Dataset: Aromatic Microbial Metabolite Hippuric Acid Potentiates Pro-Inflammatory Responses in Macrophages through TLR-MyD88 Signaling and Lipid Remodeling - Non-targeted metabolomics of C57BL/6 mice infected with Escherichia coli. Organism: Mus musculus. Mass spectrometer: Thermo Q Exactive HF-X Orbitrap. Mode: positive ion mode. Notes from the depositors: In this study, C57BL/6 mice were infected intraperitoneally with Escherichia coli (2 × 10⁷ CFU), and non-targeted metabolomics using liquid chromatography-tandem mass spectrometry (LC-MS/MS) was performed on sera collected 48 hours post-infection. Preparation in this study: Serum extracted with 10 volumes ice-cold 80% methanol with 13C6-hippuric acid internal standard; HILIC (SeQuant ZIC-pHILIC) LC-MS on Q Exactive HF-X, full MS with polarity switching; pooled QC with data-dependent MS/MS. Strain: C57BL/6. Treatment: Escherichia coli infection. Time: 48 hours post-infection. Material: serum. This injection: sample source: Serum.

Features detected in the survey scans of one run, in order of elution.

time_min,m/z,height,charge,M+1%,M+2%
2.38,161.133,2.8e5,-,-,-
2.49,333.207,3.2e5,-,-,-
2.49,236.113,3.1e5,-,-,-
2.51,174.113,5.8e6,-,-,-
2.51,120.081,9.1e5,-,-,-
2.53,208.097,1.6e6,-,-,-
2.53,221.672,7.4e5,-,-,-
2.53,441.789,5.4e5,2,56,-
2.55,168.124,6.7e6,-,-,-
2.55,209.154,2.7e5,-,-,-
2.57,104.107,4.6e6,1,6,-
2.59,86.097,1.3e6,-,-,-
2.60,221.170,2.9e6,-,-,-
2.60,160.097,1.4e6,-,-,-
2.60,272.186,1.3e6,-,-,-
2.60,276.196,5.0e5,-,-,-
2.60,419.775,2.9e5,-,-,-
2.60,84.284,2.8e5,-,-,-
2.62,196.127,7.6e5,-,-,-
2.62,133.086,7.1e5,-,-,-
2.62,361.274,4.4e5,-,-,-
2.62,464.284,3.2e5,-,-,-
2.62,383.218,3.1e5,-,-,-
2.64,143.082,5.7e5,-,-,-
2.64,520.317,5.2e5,-,-,-
2.64,228.196,3.9e5,-,-,-
2.64,252.124,2.8e5,-,-,-
2.66,385.275,3.2e5,-,-,-
2.66,234.153,2.9e5,-,-,-
2.68,246.207,1.6e6,1,16,-
2.68,304.249,7.7e5,-,-,-
2.68,267.172,4.2e5,-,-,-
2.68,87.056,4.0e5,-,-,-
2.68,420.320,3.7e5,-,-,-
2.68,127.112,3.1e5,-,-,-
2.68,213.113,2.7e5,-,-,-
2.70,172.134,2.0e6,-,-,-
2.70,89.060,1.1e6,-,-,-
2.70,122.097,7.5e5,-,-,-
2.70,496.324,4.4e5,-,-,-
2.70,59.049,3.1e5,-,-,-
2.72,148.043,6.8e6,-,-,-
2.72,239.149,1.9e6,-,-,-
2.72,313.176,5.5e5,-,-,-
2.72,147.056,4.1e5,-,-,-
2.72,79.021,4.0e5,-,-,-
2.72,173.165,3.3e5,-,-,-
2.74,480.279,1.0e6,-,-,-
2.74,344.229,5.0e5,-,-,-
2.74,570.357,4.8e5,-,-,-
2.74,516.300,4.5e5,-,-,-
2.74,333.145,3.0e5,-,-,-
2.74,729.592,2.7e5,-,-,-
2.75,212.150,2.5e6,-,-,-
2.75,83.061,1.8e6,-,-,-
2.75,527.297,1.3e6,-,-,-
2.75,256.176,1.2e6,-,-,-
2.75,240.143,1.1e6,-,-,-
2.75,283.175,4.9e5,-,-,-
2.77,73.065,1.5e6,-,-,-
2.77,379.212,5.1e5,-,-,-
2.77,428.374,4.1e5,-,-,-
2.77,127.087,3.2e5,-,-,-
2.77,478.329,3.0e5,-,-,-
2.77,424.306,2.7e5,-,-,-
2.79,502.294,5.0e6,1,25,-
2.79,188.067,2.7e6,-,-,-
2.79,149.118,2.0e6,-,-,-
2.79,424.343,2.0e6,1,34,-
2.79,570.346,1.7e6,1,13,-
2.79,533.326,1.5e6,1,33,-
2.79,302.306,1.3e6,1,24,-
2.79,58.262,1.2e6,-,-,-
2.79,166.144,1.2e6,-,-,-
2.79,115.087,1.1e6,-,-,-
2.79,55.259,9.2e5,-,-,-
2.79,58.263,8.8e5,-,-,-
2.79,57.927,8.4e5,-,-,-
2.79,58.038,8.0e5,-,-,-
2.79,63.148,7.8e5,-,-,-
2.79,55.260,6.9e5,-,-,-
2.79,58.039,6.1e5,-,-,-
2.79,60.481,6.1e5,-,-,-
2.79,482.361,6.0e5,-,-,-
2.79,63.148,5.9e5,-,-,-
2.79,498.289,5.6e5,-,-,-
2.79,300.203,4.7e5,-,-,-
2.79,240.233,4.4e5,-,-,-
2.81,478.294,6.3e6,1,17,-
2.81,426.358,6.0e6,1,19,-
2.81,400.343,5.9e6,1,23,-
2.81,494.325,4.6e6,1,30,20
2.81,526.294,3.9e6,-,-,-
2.81,57.815,3.8e6,-,-,-
2.81,546.357,3.7e6,1,35,-
2.81,55.148,3.6e6,-,-,-
2.81,518.325,3.3e6,1,24,-
2.81,372.311,3.0e6,1,25,-
2.81,416.338,3.0e6,-,-,-
2.81,414.322,2.9e6,-,-,-
2.81,55.148,2.8e6,-,-,-
2.81,57.815,2.8e6,-,-,-
2.81,224.038,2.7e6,1,13,-
2.81,184.074,2.7e6,-,-,-
2.81,370.296,2.5e6,1,19,-
2.81,398.327,2.2e6,-,-,-
2.81,442.353,1.9e6,-,-,-
2.81,510.356,1.7e6,1,26,-
2.81,434.239,1.6e6,-,-,-
2.81,344.280,1.4e6,-,-,-
2.81,343.296,1.3e6,-,-,-
2.81,130.083,1.3e6,-,-,-
2.81,181.061,1.3e6,-,-,-
2.81,480.309,1.3e6,-,-,-
2.81,124.084,1.3e6,-,-,-
2.81,468.309,1.2e6,-,-,-
2.81,482.325,1.2e6,-,-,-
2.81,130.085,1.1e6,-,-,-
2.81,462.268,1.0e6,-,-,-
2.81,57.926,1.0e6,-,-,-
2.81,396.311,9.3e5,-,-,-
2.81,500.278,7.8e5,-,-,-
2.81,183.113,7.0e5,-,-,-
2.81,584.336,6.0e5,-,-,-
2.81,210.080,5.9e5,-,-,-
2.81,368.280,5.8e5,-,-,-
2.81,440.338,5.8e5,-,-,-
2.81,248.223,4.5e5,-,-,-
2.81,130.334,3.5e5,-,-,-
2.81,122.060,2.7e5,-,-,-
2.83,85.011,6.4e6,-,-,-
2.83,146.082,6.2e6,-,-,-
2.83,482.125,6.1e6,1,24,15
2.83,102.092,5.4e6,-,-,-
2.83,302.215,5.4e6,-,-,-
2.83,388.306,5.2e6,1,15,-
2.83,131.016,5.0e6,-,-,-
2.83,386.291,5.0e6,1,20,-
2.83,190.050,4.4e6,-,-,-
2.83,102.038,4.3e6,-,-,-
2.83,167.107,3.9e6,-,-,-
2.83,373.274,3.6e6,-,-,-
2.83,316.249,3.1e6,-,-,-
2.83,50.544,3.0e6,-,-,-
2.83,538.034,3.0e6,-,-,-
2.83,124.086,2.7e6,-,-,-
2.83,198.077,2.7e6,-,-,-
2.83,50.545,2.5e6,-,-,-
2.83,229.155,2.3e6,-,-,-
2.83,544.038,2.1e6,-,-,-
2.83,124.053,2.1e6,-,-,-
2.83,150.059,2.1e6,-,-,-
2.83,384.275,1.9e6,-,-,-
2.83,237.149,1.7e6,-,-,-
2.83,230.103,1.6e6,-,-,-
2.83,315.134,1.5e6,-,-,-
2.83,216.124,1.5e6,-,-,-
2.83,185.118,1.5e6,-,-,-
2.83,546.035,1.4e6,-,-,-
2.83,203.128,1.4e6,-,-,-
2.83,84.081,1.3e6,-,-,-
2.83,301.119,1.3e6,-,-,-
2.83,361.140,1.2e6,-,-,-
2.83,181.086,1.0e6,-,-,-
2.83,107.086,1.0e6,-,-,-
2.83,203.178,1.0e6,-,-,-
2.83,512.336,9.8e5,-,-,-
2.83,412.306,9.8e5,-,-,-
2.83,351.975,9.4e5,-,-,-
2.83,192.069,9.3e5,-,-,-
2.83,176.038,8.4e5,-,-,-
2.83,536.336,8.3e5,-,-,-
2.83,342.264,8.1e5,-,-,-
2.83,228.124,7.1e5,-,-,-
2.83,105.034,6.0e5,-,-,-
2.83,127.076,5.9e5,-,-,-
2.83,275.106,5.4e5,-,-,-
2.83,60.045,5.2e5,-,-,-
2.83,444.369,4.3e5,-,-,-
2.83,246.134,4.2e5,-,-,-
2.83,95.049,2.8e5,-,-,-
2.85,130.087,5.7e6,-,-,-
2.85,300.199,5.5e6,-,-,-
2.85,147.077,5.4e6,-,-,-
2.85,172.097,4.3e6,-,-,-
2.85,214.108,3.8e6,-,-,-
2.85,199.047,3.3e6,-,-,-
2.85,108.045,3.1e6,-,-,-
2.85,204.123,2.8e6,-,-,-
2.85,276.200,2.4e6,-,-,-
2.85,209.118,2.3e6,-,-,-
2.85,152.071,2.2e6,-,-,-
2.85,69.034,2.0e6,-,-,-
2.85,288.217,1.7e6,-,-,-
2.85,360.275,1.7e6,-,-,-
2.85,97.040,1.6e6,-,-,-
2.85,314.233,1.6e6,-,-,-
2.85,168.066,1.5e6,-,-,-
2.85,256.075,1.5e6,-,-,-
2.85,539.250,1.4e6,-,-,-
